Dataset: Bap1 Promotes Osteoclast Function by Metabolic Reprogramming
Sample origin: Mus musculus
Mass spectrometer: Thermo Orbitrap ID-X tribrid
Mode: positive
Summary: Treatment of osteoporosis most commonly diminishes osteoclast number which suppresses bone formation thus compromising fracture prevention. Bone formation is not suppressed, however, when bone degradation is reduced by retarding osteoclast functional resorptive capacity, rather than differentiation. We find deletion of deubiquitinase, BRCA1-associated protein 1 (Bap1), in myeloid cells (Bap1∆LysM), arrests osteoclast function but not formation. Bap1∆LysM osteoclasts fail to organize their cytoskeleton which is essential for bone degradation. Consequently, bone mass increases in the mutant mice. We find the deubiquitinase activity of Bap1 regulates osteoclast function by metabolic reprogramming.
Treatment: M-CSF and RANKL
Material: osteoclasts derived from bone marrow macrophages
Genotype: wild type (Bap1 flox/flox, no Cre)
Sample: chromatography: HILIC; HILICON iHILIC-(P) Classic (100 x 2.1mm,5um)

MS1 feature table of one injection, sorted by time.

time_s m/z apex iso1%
580 185.092 7.4e3 -
580 307.174 7.3e3 -
580 237.911 6.3e3 -
580 283.164 6.2e3 -
580 712.076 5.2e3 -
580 418.869 5.2e3 -
580 262.238 5.2e3 -
580 253.965 4.9e3 -
580 141.091 4.6e3 -
580 128.107 4.3e3 -
580 434.855 4.3e3 -
580 616.827 4.2e3 -
580 377.948 4.0e3 -
580 438.898 3.9e3 -
580 99.044 3.8e3 -
582 213.639 6.5e3 -
582 243.158 5.6e3 -
582 228.656 5.2e3 -
582 147.092 4.5e3 -
582 297.242 3.9e3 -
582 127.061 3.5e3 -
584 264.666 1.9e4 31
584 94.065 8.2e3 -
584 244.651 6.9e3 -
584 194.118 5.2e3 -
586 146.980 1.6e5 -
586 396.887 1.1e4 -
586 133.063 8.9e3 -
586 199.132 8.1e3 -
586 186.124 7.4e3 -
586 177.975 5.3e3 -
586 214.927 3.6e3 -
588 130.109 1.1e5 -
588 133.097 3.7e4 -
588 222.656 3.4e4 20
588 224.950 5.6e3 -
588 182.154 5.5e3 -
588 142.086 4.0e3 -
588 162.076 3.8e3 -
590 676.712 7.4e3 -
590 162.128 6.3e3 -
590 137.065 5.3e3 -
590 212.165 3.9e3 -
590 197.117 3.8e3 -
592 255.098 3.9e4 11
592 103.956 8.6e3 -
592 440.863 6.9e3 -
592 401.879 6.7e3 -
592 228.145 6.0e3 -
592 264.679 4.9e3 -
592 87.067 4.4e3 -
592 291.272 3.8e3 -
593 237.145 6.8e3 -
593 302.927 5.2e3 -
593 498.761 4.7e3 -
595 772.773 4.5e3 -
595 770.809 3.5e3 -
597 88.087 1.2e4 -
597 98.060 1.0e4 -
597 189.135 8.8e3 -
597 139.018 6.1e3 -
599 114.066 7.1e4 -
599 161.128 4.4e4 -
599 123.080 3.6e4 -
599 236.938 2.0e4 -
599 144.102 1.7e4 -
599 245.161 5.9e3 -
599 352.706 4.6e3 -
599 195.092 4.1e3 -
599 147.092 3.8e3 -
599 85.040 3.8e3 -
599 112.039 3.5e3 -
601 236.155 7.0e3 -
601 97.040 5.3e3 -
601 182.092 4.1e3 -
603 214.634 1.4e4 -
603 101.060 4.8e3 -
603 239.164 4.1e3 -
605 246.181 1.6e5 10
605 130.109 1.1e5 5
605 198.953 7.6e4 -
605 223.148 4.0e4 25
605 126.022 2.5e4 -
605 133.080 1.5e4 -
605 111.080 7.5e3 -
605 160.076 6.4e3 -
605 212.128 5.6e3 -
605 139.098 5.3e3 -
605 317.193 5.2e3 -
605 353.939 4.9e3 -
605 658.827 4.2e3 -
605 124.041 4.1e3 -
605 220.118 3.9e3 -
605 157.097 3.9e3 -
605 150.066 3.6e3 -
607 445.288 5.3e3 -
607 258.156 4.7e3 -
607 113.060 3.7e3 -
609 278.212 3.7e3 -
611 268.104 1.6e5 9
611 258.110 1.1e5 -
611 114.066 8.8e4 -
611 147.076 5.7e4 -
611 88.112 5.0e4 -
611 90.055 4.9e4 -
611 130.050 4.7e4 -
611 162.112 4.1e4 -
611 148.060 3.9e4 -
611 173.479 1.6e4 -
611 137.046 1.3e4 -
611 184.073 1.0e4 -
611 613.159 9.3e3 -
611 301.986 8.8e3 -
611 204.123 8.8e3 -
611 129.066 8.5e3 -
611 284.177 8.3e3 -
611 126.077 8.2e3 -
611 158.081 4.6e3 -
611 183.113 4.4e3 -
611 100.087 4.4e3 -
613 104.107 6.4e4 -
613 228.637 7.6e3 -
613 134.081 6.6e3 -
613 133.063 6.4e3 -
613 142.098 6.1e3 -
613 161.096 3.6e3 -
613 150.103 3.6e3 -
615 238.153 2.2e4 -
615 636.798 1.0e4 -
615 475.854 7.1e3 -
615 144.985 4.4e3 -
615 125.096 3.8e3 -
615 87.044 3.7e3 -
615 135.055 3.6e3 -
617 614.816 1.7e4 -
617 460.834 1.5e4 -
617 274.959 1.1e4 -
617 497.832 5.3e3 -
617 300.844 4.4e3 -
618 262.888 9.2e4 -
618 433.897 5.3e4 -
618 325.161 3.3e4 11
618 438.853 3.1e4 -
618 284.870 2.5e4 -
618 592.834 1.7e4 -
618 514.858 1.4e4 -
618 259.937 1.0e4 -
618 519.814 9.5e3 -
618 673.796 8.2e3 -
618 306.852 7.3e3 -
618 609.861 6.7e3 -
618 482.816 5.3e3 -
618 455.879 4.1e3 -
620 130.109 6.0e4 -
620 147.113 3.7e4 -
620 279.915 6.4e3 -
620 238.655 4.9e3 -
620 278.862 4.0e3 -
622 146.980 1.5e5 -
622 140.071 3.8e3 -
624 114.066 7.4e4 -
624 128.082 1.4e4 -
624 584.959 5.3e3 -
624 387.012 5.0e3 -
624 721.507 4.7e3 -
624 124.041 4.7e3 -
624 111.080 4.7e3 -
624 408.994 4.6e3 -
624 133.076 4.6e3 -
624 154.098 3.9e3 -
624 263.166 3.7e3 -
624 105.110 3.7e3 -
626 444.380 8.4e3 -
626 244.140 7.4e3 -
626 283.175 5.0e3 -
626 389.023 4.1e3 -
626 199.108 3.6e3 -
628 130.086 1.3e5 6
628 136.062 8.1e4 -
628 126.022 5.1e4 -
628 604.384 3.0e4 37
628 158.961 2.9e4 -
628 130.050 2.8e4 -
628 148.060 2.5e4 -
628 345.059 2.2e4 -
628 499.041 1.7e4 -
628 164.007 1.0e4 -
628 194.085 9.6e3 -
628 191.077 8.6e3 -
628 613.159 7.6e3 -
628 131.082 7.4e3 -
628 270.148 7.3e3 -
628 133.074 5.5e3 -
628 323.077 5.3e3 -
628 675.005 5.0e3 -
628 152.057 3.9e3 -
630 268.104 1.3e5 9
630 258.110 9.7e4 12
630 84.081 7.8e4 -
630 162.113 3.7e4 -
630 85.076 1.9e4 -
630 521.023 1.2e4 -
630 184.073 1.2e4 -
630 367.041 1.2e4 -
630 204.123 8.2e3 -
630 348.070 5.4e3 -
630 127.061 5.3e3 -
630 160.087 4.8e3 -
630 345.046 4.7e3 -
630 405.025 4.6e3 -
630 183.102 3.8e3 -
632 138.091 1.7e5 -
632 543.005 6.7e3 -
632 393.920 3.9e3 -
632 145.108 3.6e3 -
634 123.055 1.7e5 -
634 175.119 1.2e5 -
634 124.087 6.2e4 -
634 696.987 5.7e3 -
634 269.166 3.9e3 -
634 228.159 3.8e3 -
634 186.124 3.5e3 -
636 102.128 6.1e4 -
636 99.068 3.5e3 -
638 219.994 3.6e3 -
640 151.096 1.1e4 -
640 252.939 5.1e3 -
640 150.066 3.8e3 -
642 158.092 9.2e4 5
642 175.114 2.2e4 -
642 133.063 7.3e3 -
642 571.011 7.2e3 -
642 342.855 5.5e3 -
642 224.950 4.4e3 -
642 168.102 4.1e3 -
642 183.061 4.1e3 -
643 130.098 5.7e4 -
643 176.116 4.3e4 -
643 197.101 3.2e4 -
643 175.123 3.0e4 -
643 214.640 2.8e4 24
643 114.103 1.2e4 -
643 219.083 1.1e4 -
643 373.065 1.0e4 -
643 175.129 5.1e3 -
643 433.032 4.7e3 -
645 116.071 5.9e4 4
645 337.899 4.0e4 -
645 177.123 1.6e4 -
645 395.047 1.2e4 -
645 70.065 1.1e4 -
645 150.103 4.6e3 -
647 138.091 1.8e5 -
647 252.163 8.5e3 -
647 157.108 7.9e3 -
647 175.127 6.6e3 -
647 171.121 4.2e3 -
647 417.029 4.2e3 -
647 572.974 4.0e3 -
649 123.100 4.0e4 -
649 162.009 2.0e4 -
649 175.124 1.8e4 -
649 191.104 1.0e4 -
649 175.125 9.6e3 -
649 106.053 8.4e3 -
649 250.941 6.3e3 -
649 199.987 4.5e3 -
649 210.112 4.2e3 -
649 724.993 3.6e3 -
651 123.055 1.7e5 -
651 101.071 2.0e4 -
651 189.135 7.0e3 -
651 69.045 6.8e3 -
651 111.080 6.2e3 -
651 156.102 4.5e3 -
651 441.271 4.2e3 -
653 104.107 9.3e4 -
653 124.087 5.5e4 -
653 130.050 1.6e4 -
653 377.948 4.4e3 -
653 127.098 3.6e3 -
653 658.826 3.6e3 -
655 212.095 1.6e5 -
655 102.128 6.5e4 -
655 276.930 1.5e4 -
655 376.893 5.0e3 -
657 136.062 6.2e4 -
657 291.272 3.8e3 -
657 162.103 3.7e3 -
659 146.118 5.7e3 -
659 133.075 3.5e3 -
661 146.980 1.5e5 -
663 432.238 5.3e3 -
663 71.060 5.2e3 -
663 157.097 3.8e3 -
663 180.102 3.7e3 -
665 158.961 2.5e4 -
665 302.976 6.0e3 -
665 354.940 3.9e3 -
665 115.070 3.9e3 -
665 135.055 3.7e3 -
666 268.104 9.8e4 10
666 258.110 4.4e4 -
666 162.112 2.6e4 -
666 417.866 1.1e4 -
666 104.082 9.4e3 -
666 137.046 7.7e3 -
666 348.070 5.2e3 -
666 133.076 4.5e3 -
666 113.035 3.7e3 -
666 393.907 3.5e3 -
668 148.060 1.3e4 -
668 236.909 8.2e3 -
668 105.110 7.3e3 -
668 613.160 5.2e3 -
668 422.873 4.4e3 -
668 480.862 3.9e3 -
668 460.881 3.5e3 -
670 146.980 1.6e5 -
670 124.087 4.5e4 -
670 91.029 3.6e4 -
670 165.051 1.2e4 -
670 184.073 1.2e4 -
670 101.060 4.2e3 -
670 160.087 3.6e3 -
672 658.783 3.9e3 -
672 162.076 3.6e3 -
674 198.953 7.3e4 -
674 173.479 1.2e4 -
674 398.875 5.4e3 -
674 302.927 5.2e3 -
674 382.903 5.0e3 -
674 220.133 3.7e3 -
674 122.060 3.7e3 -
674 750.790 3.5e3 -
676 171.113 5.4e4 -
676 176.969 1.4e4 -
676 202.925 7.8e3 -
676 596.809 7.7e3 -
676 748.827 5.6e3 -
676 153.102 4.1e3 -
676 169.076 4.0e3 -
676 280.945 3.8e3 -
676 179.107 3.6e3 -
678 128.107 5.3e3 -
678 168.102 3.6e3 -
680 136.062 5.7e4 -
680 74.071 1.2e4 -
680 96.056 8.0e3 -
680 151.061 6.1e3 -
680 142.086 4.6e3 -
680 161.082 4.3e3 -
680 155.107 4.2e3 -
680 187.108 3.6e3 -
680 172.097 3.6e3 -
682 418.868 8.1e3 -
682 482.862 5.5e3 -
682 87.044 3.9e3 -
682 183.062 3.5e3 -
682 193.134 3.5e3 -
684 198.953 8.1e4 -
684 298.912 1.3e4 -
684 434.855 6.3e3 -
684 420.857 5.4e3 -
684 165.102 5.0e3 -
684 212.164 4.1e3 -
684 99.044 3.9e3 -
684 594.833 3.7e3 -
686 572.863 2.0e4 -
686 235.966 1.5e4 -
686 514.858 7.5e3 -
686 460.837 6.4e3 -
686 116.082 6.4e3 -
686 412.873 5.0e3 -
686 141.091 4.9e3 -
686 119.060 4.4e3 -
686 153.066 4.4e3 -
686 572.850 4.2e3 -
686 261.949 3.9e3 -
686 277.199 3.8e3 -
686 119.086 3.7e3 -
686 179.092 3.7e3 -
686 122.060 3.6e3 -
686 125.096 3.6e3 -
688 770.809 5.2e3 -
688 124.041 4.3e3 -
688 101.035 3.6e3 -
688 144.102 3.5e3 -
688 147.092 3.5e3 -
690 396.899 4.4e4 -
690 277.977 1.3e4 -
690 234.206 6.6e3 -
690 279.960 5.4e3 -
690 211.133 5.0e3 -
690 636.800 3.9e3 -
692 220.935 1.2e5 -
692 114.066 7.5e4 -
692 418.881 3.7e4 -
692 123.080 3.5e4 -
692 75.055 2.2e4 -
